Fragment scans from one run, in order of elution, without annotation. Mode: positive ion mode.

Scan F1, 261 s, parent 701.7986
362.008 287
457.124 241
475.143 682
476.149 399
493.132 201
494.134 154
570.281 197
588.303 999
589.278 356
674.397 157
683.373 932
683.575 231
684.440 893
685.525 242

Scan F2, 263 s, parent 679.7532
322.122 200
340.075 86
387.866 40
435.124 220
453.248 63
506.111 66
548.306 598
549.331 121
566.228 57
567.090 40
591.088 50
661.435 999
661.739 53
662.488 228

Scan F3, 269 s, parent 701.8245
256.803 322
371.022 393
475.146 399
476.272 445
570.248 406
570.928 330
587.256 577
657.303 641
663.959 325
682.458 355
683.240 553
683.449 999
684.377 804
699.058 389

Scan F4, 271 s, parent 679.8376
322.040 331
404.928 147
433.930 135
435.148 300
548.357 227
548.931 556
594.084 177
601.022 344
617.120 283
617.309 213
641.803 131
661.133 225
661.376 999
662.499 222

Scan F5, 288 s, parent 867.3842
394.138 67
412.136 369
413.081 137
414.132 97
720.406 999
720.600 184
721.369 440
722.356 466
723.362 159
831.272 78
847.400 56
848.437 51
849.132 68
850.525 241

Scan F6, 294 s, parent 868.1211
380.095 70
414.173 152
415.166 109
576.384 141
720.378 171
722.370 999
722.577 193
722.758 63
723.339 592
723.578 79
724.458 84
821.053 64
850.053 56
851.527 86

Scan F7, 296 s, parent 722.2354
329.866 68
378.199 75
396.101 160
414.084 410
414.293 112
415.201 194
421.053 83
576.290 999
577.275 412
578.227 67
641.284 59
704.399 69
720.279 87
720.638 57

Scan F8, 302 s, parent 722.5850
378.135 666
383.210 66
396.198 77
397.167 249
398.053 66
414.134 100
576.446 396
577.376 281
578.240 74
702.679 129
704.467 999
705.336 241
706.380 103
720.429 65

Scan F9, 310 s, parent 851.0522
364.091 166
379.054 95
380.058 311
380.991 77
396.125 212
397.217 109
704.412 999
705.377 293
706.256 205
706.463 252
706.800 97
790.147 89
819.398 82
834.564 157

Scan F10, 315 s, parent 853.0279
380.136 32
398.203 213
399.196 72
706.446 999
706.679 95
707.384 449
707.590 69
708.387 98

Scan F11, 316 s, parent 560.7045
253.052 36
380.168 144
381.149 33
398.164 999
398.439 40
399.145 233

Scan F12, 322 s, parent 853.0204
380.203 43
398.204 238
399.167 57
560.326 46
706.435 999
706.644 199
707.399 487
708.410 131

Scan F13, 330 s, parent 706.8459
380.108 42
398.167 418
399.173 122
560.292 999
561.273 336
562.340 75

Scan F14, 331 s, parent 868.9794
398.152 97
413.101 49
560.332 59
706.421 999
707.397 388
708.241 78
722.417 502
723.376 265
736.475 54
793.495 61
820.759 55
823.584 46
839.491 57
849.462 81

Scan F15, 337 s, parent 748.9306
380.172 129
398.205 402
399.181 91
426.175 218
427.178 101
560.329 810
561.304 280
588.336 999
589.302 422
590.302 101
602.354 292
603.379 139
688.414 668
689.400 248

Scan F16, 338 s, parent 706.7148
245.178 39
380.113 48
381.258 39
398.156 358
399.139 189
406.766 51
558.307 58
559.371 117
560.274 999
561.287 340
630.303 58
674.583 60
689.323 69
704.393 164

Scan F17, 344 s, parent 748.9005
378.928 181
382.020 145
398.099 350
560.284 629
561.146 186
586.274 133
588.266 999
589.255 470
595.241 167
602.387 353
603.310 200
688.412 739
689.396 201
713.124 241

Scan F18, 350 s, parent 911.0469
398.183 221
399.175 86
748.455 999
749.399 224
749.625 117
750.443 79
764.482 897
765.469 300
765.653 65
766.510 98
850.468 425
850.671 67
851.533 135
891.510 67

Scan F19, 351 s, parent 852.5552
378.834 65
398.185 247
706.372 999
706.561 89
706.756 73
707.427 590
708.392 168
755.336 64
764.332 86
766.887 64
789.334 64
819.381 108
828.345 64
850.414 115

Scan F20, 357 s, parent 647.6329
500.189 99
557.282 261
558.244 103
575.284 95
585.256 201
601.324 143
602.362 71
603.309 973
604.263 279
605.287 68
611.287 97
619.312 184
629.284 999
630.241 352

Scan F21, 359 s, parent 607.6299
322.073 32
393.041 45
476.125 132
477.150 58
571.248 42
589.247 999
590.269 260

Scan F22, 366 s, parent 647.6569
500.210 75
557.257 288
558.297 112
575.258 88
585.256 167
601.261 144
603.241 999
604.214 347
605.250 62
619.334 150
629.255 707
629.427 65
630.288 212
631.266 94

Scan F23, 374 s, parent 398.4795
126.151 249
145.090 281
156.928 553
160.151 442
196.950 387
253.069 999
270.963 270
326.115 213
327.136 977
339.181 435
354.109 306
380.114 439
382.137 521
383.090 731

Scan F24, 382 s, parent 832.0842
382.115 178
383.928 85
385.980 525
398.185 999
399.158 406
469.085 200
645.772 116
676.022 123
708.135 143
768.459 142
770.290 89
799.491 117
813.380 129
815.395 126

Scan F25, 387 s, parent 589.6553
181.054 125
209.016 197
268.005 151
293.989 58
322.030 999
323.032 171
365.159 36
381.033 191
382.038 40
393.036 661
393.998 63
405.036 32
476.116 47
557.296 34

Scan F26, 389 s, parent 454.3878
171.009 81
241.902 73
247.901 58
269.005 86
276.938 56
279.018 999
285.025 101
289.875 54
294.016 107
310.988 177
336.045 80
381.960 105
382.988 62
398.209 48

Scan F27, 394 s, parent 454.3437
175.041 58
241.959 57
276.054 82
279.024 999
284.897 50
304.803 64
311.928 58
312.997 72
344.022 88
381.938 218
382.991 69
435.086 68
435.991 53
437.037 141

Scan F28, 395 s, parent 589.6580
181.133 101
208.963 149
210.051 103
246.147 112
268.051 131
293.968 197
322.046 999
322.975 99
381.017 275
393.009 662
394.011 228
568.985 173
569.221 99
571.226 126

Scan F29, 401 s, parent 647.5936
368.018 109
500.193 118
509.072 101
557.194 317
583.223 90
585.251 212
601.276 259
603.268 999
604.215 332
627.271 202
628.981 130
629.252 645
630.298 405
631.266 152

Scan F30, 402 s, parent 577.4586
392.775 70
392.965 146
441.007 999
442.042 208
476.053 64
478.134 77
505.933 165
506.138 286
506.807 75
507.213 74
531.004 74
533.144 65
559.219 128
560.129 71

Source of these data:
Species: Fungi
MS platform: amaZon X
Preparation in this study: Crude extracts of fungal strains in pure culture analysed by UPLC-ESI-MS/MS on an amaZon X ion trap.
Study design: Crude extracts of many fungal strains isolated from plant root endosphere were profiled by UPLC-ESI-MS/MS for chemotaxonomy. Each run is a different strain in pure culture.
Material: crude extract of pure fungal culture
Setting: root endosphere isolate
Method: UPLC-ESI-MS/MS, amaZon X
Study: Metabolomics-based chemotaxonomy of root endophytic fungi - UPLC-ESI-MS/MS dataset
